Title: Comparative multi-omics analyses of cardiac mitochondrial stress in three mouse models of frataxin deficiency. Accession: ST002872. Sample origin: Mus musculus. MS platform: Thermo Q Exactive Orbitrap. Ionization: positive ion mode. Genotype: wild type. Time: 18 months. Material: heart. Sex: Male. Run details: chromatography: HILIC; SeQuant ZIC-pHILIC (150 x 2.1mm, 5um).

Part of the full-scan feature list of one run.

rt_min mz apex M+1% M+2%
11.02 563.127 1.5e5 - -
11.02 362.102 1.3e5 - -
11.02 250.093 1.2e5 - -
11.02 262.142 9.1e4 - -
11.02 333.569 8.6e4 - -
11.02 168.077 8.3e4 - -
11.02 88.039 8.1e4 - -
11.02 332.145 6.5e4 - -
11.02 491.060 6.3e4 - -
11.02 227.125 5.9e4 - -
11.02 210.112 5.6e4 - -
11.02 561.158 5.5e4 - -
11.02 173.129 4.6e4 - -
11.02 157.097 4.6e4 - -
11.02 178.072 3.7e4 - -
11.04 373.172 8.8e4 - -
11.04 387.190 7.8e4 - -
11.04 283.042 6.6e4 - -
11.06 351.199 2.5e5 - -
11.06 717.116 2.5e5 23 -
11.06 275.124 2.2e5 - -
11.06 114.055 2.2e5 - -
11.06 733.080 7.1e4 - -
11.06 545.149 5.0e4 - -
11.06 153.102 4.9e4 - -
11.06 611.185 3.7e4 - -
11.06 74.124 3.3e4 - -
11.06 179.082 3.2e4 - -
11.08 348.099 2.1e5 - -
11.08 133.097 1.3e5 - -
11.08 70.065 1.2e5 - -
11.08 130.098 9.7e4 - -
11.08 252.108 9.4e4 - -
11.08 166.098 7.3e4 - -
11.08 167.093 5.7e4 - -
11.08 411.066 5.1e4 - -
11.08 153.139 4.4e4 - -
11.08 207.078 4.4e4 - -
11.08 259.190 4.1e4 - -
11.10 115.087 2.9e5 - -
11.10 74.013 2.3e5 - -
11.10 560.162 2.3e5 - -
11.10 541.148 1.5e5 - -
11.10 158.093 9.8e4 - -
11.10 160.073 9.4e4 - -
11.10 98.984 9.0e4 - -
11.10 74.012 8.6e4 - -
11.10 97.026 7.3e4 - -
11.12 97.028 2.5e5 - -
11.12 523.166 2.3e5 - -
11.12 77.236 1.9e5 - -
11.12 141.066 1.5e5 - -
11.12 427.044 1.1e5 - -
11.12 204.087 7.9e4 - -
11.12 199.039 6.6e4 - -
11.12 77.235 6.4e4 - -
11.12 160.062 5.9e4 - -
11.12 164.074 4.6e4 - -
11.12 74.125 3.9e4 - -
11.12 83.062 3.6e4 - -
11.14 136.057 8.9e4 - -
11.14 119.035 5.1e4 - -
11.14 649.106 4.4e4 - -
11.16 87.016 1.9e5 - -
11.16 359.168 8.6e4 - -
11.16 430.061 5.8e4 - -
11.16 205.082 2.6e4 - -
11.18 635.138 2.8e5 - -
11.18 125.000 2.6e5 - -
11.18 200.023 1.1e5 - -
11.18 238.092 4.8e4 - -
11.18 189.066 2.9e4 - -
11.18 277.201 2.7e4 - -
11.20 98.984 1.3e5 - -
11.20 137.059 1.2e5 - -
11.20 140.011 1.0e5 - -
11.20 100.051 9.2e4 - -
11.20 294.228 7.3e4 - -
11.20 982.200 6.1e4 - -
11.20 174.076 5.3e4 - -
11.20 177.088 5.3e4 - -
11.20 178.086 4.9e4 - -
11.20 182.093 2.7e4 - -
11.22 185.071 3.4e5 - -
11.22 166.026 1.9e5 - -
11.22 878.200 1.2e5 59 -
11.22 305.102 7.4e4 - -
11.22 471.141 5.6e4 - -
11.22 181.097 5.0e4 - -
11.22 591.104 2.9e4 - -
11.24 220.082 9.4e4 - -
11.24 146.118 5.9e4 - -
11.24 610.185 5.5e4 - -
11.24 482.198 5.1e4 - -
11.24 636.141 4.9e4 - -
11.24 849.197 4.5e4 - -
11.26 184.084 2.0e5 - -
11.26 457.168 1.6e5 - -
11.26 195.123 1.2e5 - -
11.26 290.080 1.2e5 - -
11.26 483.187 8.3e4 - -
11.26 184.090 6.0e4 - -
11.26 184.053 5.2e4 - -
11.26 184.139 4.8e4 - -
11.26 192.065 4.1e4 - -
11.26 166.054 4.1e4 - -
11.28 206.055 3.2e5 - -
11.28 428.179 3.0e5 14 -
11.28 219.097 9.1e4 - -
11.28 395.161 8.6e4 - -
11.28 114.062 7.6e4 - -
11.28 184.046 7.0e4 - -
11.28 305.171 5.8e4 - -
11.28 83.061 5.5e4 - -
11.28 264.048 5.0e4 - -
11.28 111.092 4.2e4 - -
11.28 237.170 3.7e4 - -
11.28 72.793 3.2e4 - -
11.31 595.159 1.9e5 - -
11.31 162.022 1.3e5 - -
11.31 77.021 1.3e5 - -
11.31 76.021 1.2e5 - -
11.31 287.037 1.1e5 - -
11.31 320.091 5.6e4 - -
11.31 553.119 5.6e4 - -
11.31 199.108 5.5e4 - -
11.31 112.087 5.4e4 - -
11.31 142.032 5.3e4 - -
11.31 336.140 5.2e4 - -
11.31 130.123 3.7e4 - -
11.31 227.125 3.6e4 - -
11.33 962.238 9.6e4 44 -
11.33 387.064 9.1e4 - -
11.33 218.114 8.7e4 - -
11.33 366.144 6.0e4 - -
11.33 182.058 5.9e4 - -
11.33 346.038 5.9e4 - -
11.33 333.169 4.1e4 - -
11.33 401.111 3.5e4 - -
11.33 269.080 3.2e4 - -
11.35 283.041 7.4e4 - -
11.35 76.076 6.3e4 - -
11.35 156.042 4.8e4 - -
11.35 188.092 3.5e4 - -
11.35 174.113 3.3e4 - -
11.37 358.073 1.0e5 - -
11.37 416.374 6.3e4 - -
11.37 693.101 5.7e4 - -
11.37 922.258 5.6e4 - -
11.37 163.050 5.2e4 - -
11.37 210.113 4.6e4 - -
11.37 140.046 3.3e4 - -
11.39 291.065 1.3e5 - -
11.39 513.140 1.2e5 - -
11.39 653.122 1.0e5 - -
11.39 245.059 9.9e4 - -
11.39 456.201 5.8e4 - -
11.39 219.109 4.9e4 - -
11.39 984.216 4.4e4 - -
11.39 122.077 4.3e4 - -
11.39 147.070 4.0e4 - -
11.39 197.092 4.0e4 - -
11.39 124.024 3.6e4 - -
11.39 155.045 3.6e4 - -
11.41 133.105 5.6e4 - -
11.41 76.020 4.5e4 - -
11.41 128.082 4.0e4 - -
11.41 291.702 3.8e4 - -
11.43 519.179 2.8e5 20 -
11.43 290.087 2.2e5 - -
11.43 130.044 9.3e4 - -
11.43 131.163 8.3e4 - -
11.43 252.144 7.6e4 - -
11.43 832.240 6.5e4 62 -
11.43 659.138 6.4e4 - -
11.43 633.192 5.9e4 - -
11.43 289.162 5.9e4 - -
11.43 685.204 5.8e4 - -
11.43 232.129 5.6e4 - -
11.43 252.083 5.4e4 - -
11.43 373.322 4.9e4 - -
11.43 178.123 4.8e4 - -
11.43 118.065 4.5e4 - -
11.43 227.114 4.0e4 - -
11.45 172.072 3.0e5 - -
11.45 677.137 2.3e5 26 -
11.45 493.091 2.1e5 - -
11.45 352.055 2.0e5 - -
11.45 357.123 1.3e5 36 -
11.45 477.114 1.1e5 - -
11.45 304.175 8.1e4 - -
11.45 262.151 7.5e4 - -
11.45 645.132 6.4e4 - -
11.45 230.096 6.4e4 - -
11.45 533.071 5.5e4 - -
11.45 252.108 5.0e4 - -
11.45 191.082 4.5e4 - -
11.45 177.033 4.3e4 - -
11.47 130.045 2.2e5 - -
11.47 473.162 2.1e5 - -
11.47 158.165 1.8e5 - -
11.47 247.094 1.7e5 - -
11.47 345.140 9.2e4 - -
11.47 248.170 8.0e4 - -
11.47 367.122 4.8e4 - -
11.47 120.081 4.0e4 - -
11.49 249.108 1.5e5 - -
11.49 227.034 1.4e5 - -
11.49 365.106 1.1e5 - -
11.49 138.091 7.4e4 - -
11.49 292.083 6.8e4 - -
11.49 98.060 6.4e4 - -
11.49 275.171 6.4e4 - -
11.49 105.074 5.9e4 - -
11.51 172.061 3.0e5 - -
11.51 130.054 2.0e5 - -
11.51 186.053 1.2e5 - -
11.51 169.080 1.2e5 - -
11.51 185.165 1.1e5 - -
11.51 136.022 9.8e4 - -
11.51 245.075 8.6e4 - -
11.51 339.077 8.6e4 - -
11.51 130.061 7.9e4 - -
11.51 471.182 7.4e4 - -
11.51 164.136 7.3e4 - -
11.51 220.025 7.0e4 - -
11.51 178.050 6.9e4 - -
11.51 148.498 6.7e4 - -
11.51 107.070 5.9e4 - -
11.51 75.031 3.5e4 - -
11.51 515.073 3.1e4 - -
11.53 198.043 2.3e5 - -
11.53 131.047 1.2e5 - -
11.53 502.095 9.8e4 - -
11.53 140.082 9.5e4 - -
11.53 226.038 9.4e4 - -
11.53 206.048 8.2e4 - -
11.53 131.118 7.4e4 - -
11.53 165.066 7.1e4 - -
11.53 119.061 6.9e4 - -
11.53 680.124 5.3e4 - -
11.53 213.094 5.3e4 - -
11.53 165.102 5.2e4 - -
11.53 345.085 3.2e4 - -
11.53 232.039 2.5e4 - -
11.55 170.043 3.5e5 - -
11.55 131.034 3.5e5 - -
11.55 189.087 2.3e5 - -
11.55 466.125 2.1e5 - -
11.55 215.223 1.2e5 - -
11.55 306.075 1.0e5 - -
11.55 162.055 9.5e4 - -
11.55 206.114 9.2e4 - -
11.55 371.056 9.2e4 - -
11.55 152.038 8.5e4 - -
11.55 529.174 8.1e4 - -
11.55 85.028 7.8e4 - -
11.55 186.185 7.3e4 - -
11.55 539.088 6.4e4 - -
11.55 156.102 5.9e4 - -
11.55 259.191 5.7e4 - -
11.55 594.400 3.5e4 - -
11.55 233.051 3.5e4 - -
11.55 337.080 3.4e4 - -
11.57 233.150 2.4e5 - -
11.57 425.044 2.4e5 - -
11.57 282.118 1.6e5 - -
11.57 355.042 1.5e5 - -
11.57 688.115 1.4e5 - -
11.57 227.061 1.4e5 - -
11.57 332.095 1.4e5 - -
11.57 613.178 1.4e5 - -
11.57 345.096 1.3e5 - -
11.57 359.148 1.2e5 - -
11.57 139.123 1.2e5 - -
11.57 392.034 1.1e5 - -
11.57 332.038 1.0e5 - -
11.57 110.071 9.4e4 - -
11.57 361.059 9.2e4 - -
11.57 345.106 8.9e4 - -
11.57 342.140 8.0e4 - -
11.57 180.045 7.9e4 - -
11.57 304.100 7.8e4 - -
11.57 230.051 7.1e4 - -
11.57 234.145 6.5e4 - -
11.57 635.137 5.3e4 - -
11.57 657.120 3.8e4 - -
11.57 154.053 2.8e4 - -
11.59 124.087 3.5e5 - -
11.59 268.060 1.9e5 - -
11.59 652.230 1.8e5 - -
11.59 310.113 1.7e5 - -
11.59 148.012 1.6e5 - -
11.59 148.075 1.5e5 - -
11.59 296.051 1.4e5 - -
11.59 208.064 1.4e5 - -
11.59 637.232 1.4e5 - -
11.59 186.034 1.3e5 - -
11.59 464.136 1.2e5 - -
11.59 317.095 1.1e5 - -
11.59 329.005 1.0e5 - -
11.59 100.112 9.5e4 - -
11.59 161.071 9.2e4 - -
11.59 488.106 8.7e4 - -
11.59 168.032 7.9e4 - -
11.59 152.082 7.8e4 - -
11.59 279.093 7.6e4 - -
11.59 319.072 7.4e4 - -
11.59 273.066 6.7e4 - -
11.59 141.102 5.8e4 - -
11.59 146.118 5.8e4 - -
11.59 133.076 4.1e4 - -
11.59 469.071 2.8e4 - -
11.59 101.107 2.5e4 - -
11.61 310.057 3.1e5 - -
11.61 261.156 2.5e5 - -
11.61 274.103 1.8e5 - -
11.61 339.065 1.4e5 - -
11.61 157.134 9.3e4 - -
11.61 175.119 8.7e4 - -
11.61 213.160 8.6e4 - -
11.61 337.561 8.1e4 - -
11.61 116.107 7.0e4 - -
11.61 306.130 6.8e4 - -
11.61 185.092 6.3e4 - -
11.61 436.143 5.3e4 - -
11.61 172.133 5.2e4 - -
11.61 173.129 4.5e4 - -
11.61 559.095 4.3e4 - -
11.61 401.122 4.3e4 - -
11.63 232.101 2.7e5 - -
11.63 790.105 1.9e5 26 -
11.63 157.080 1.8e5 - -
11.63 128.143 1.2e5 - -
11.63 159.157 7.4e4 - -
11.63 172.170 7.4e4 - -
11.63 153.077 6.7e4 - -
11.63 91.058 5.3e4 - -
11.63 560.162 4.5e4 - -
11.63 176.071 3.9e4 - -
11.65 125.107 1.4e5 - -
11.65 180.087 1.2e5 - -
11.65 319.120 1.1e5 - -
11.65 246.120 5.5e4 - -
11.65 163.116 5.2e4 - -
11.65 225.196 5.0e4 - -
11.65 653.232 3.7e4 - -
11.65 220.118 3.6e4 - -
11.67 254.069 1.6e5 - -
11.67 466.099 8.6e4 - -
11.67 836.177 4.7e4 - -
11.67 198.168 3.3e4 - -
11.69 134.038 7.4e4 - -
11.69 165.114 7.2e4 - -
11.69 325.049 6.8e4 - -
11.69 210.113 3.3e4 - -
11.69 186.113 3.1e4 - -
11.71 319.045 2.7e5 - -
11.71 285.119 1.8e5 - -
11.71 303.067 1.4e5 - -
11.71 442.186 1.1e5 - -
11.71 281.098 1.0e5 - -
11.71 288.119 9.5e4 - -
11.71 452.083 9.5e4 - -
11.71 114.062 6.8e4 - -
11.71 114.070 6.7e4 - -
11.71 308.073 4.1e4 - -
11.71 218.154 3.6e4 - -
11.71 234.087 3.6e4 - -
11.71 170.096 3.4e4 - -
11.71 812.085 3.1e4 - -
11.73 293.084 2.5e5 - -
11.73 347.229 1.9e5 - -
11.73 134.039 1.5e5 - -
11.73 271.104 1.4e5 - -
11.73 185.021 3.1e4 - -
11.75 175.071 2.5e5 - -
11.75 330.553 8.3e4 - -
11.75 663.142 7.3e4 - -
11.75 216.036 4.8e4 - -
11.75 259.051 4.7e4 - -
11.75 328.125 4.5e4 - -
11.75 106.086 4.4e4 - -
11.75 220.082 3.7e4 - -
11.75 124.052 3.7e4 - -
11.75 257.062 3.4e4 - -
11.75 431.073 3.3e4 - -
11.75 75.055 3.0e4 - -
11.77 74.024 2.9e5 - -
11.77 255.065 2.0e5 - -
11.77 254.045 1.4e5 - -
11.77 291.040 1.0e5 - -
11.77 424.077 9.4e4 - -
11.77 115.095 8.9e4 - -
11.77 557.116 7.3e4 - -
11.77 135.042 6.9e4 - -
11.77 277.047 5.9e4 - -
11.77 145.097 5.4e4 - -
11.77 322.070 4.8e4 - -
11.77 316.079 4.5e4 - -
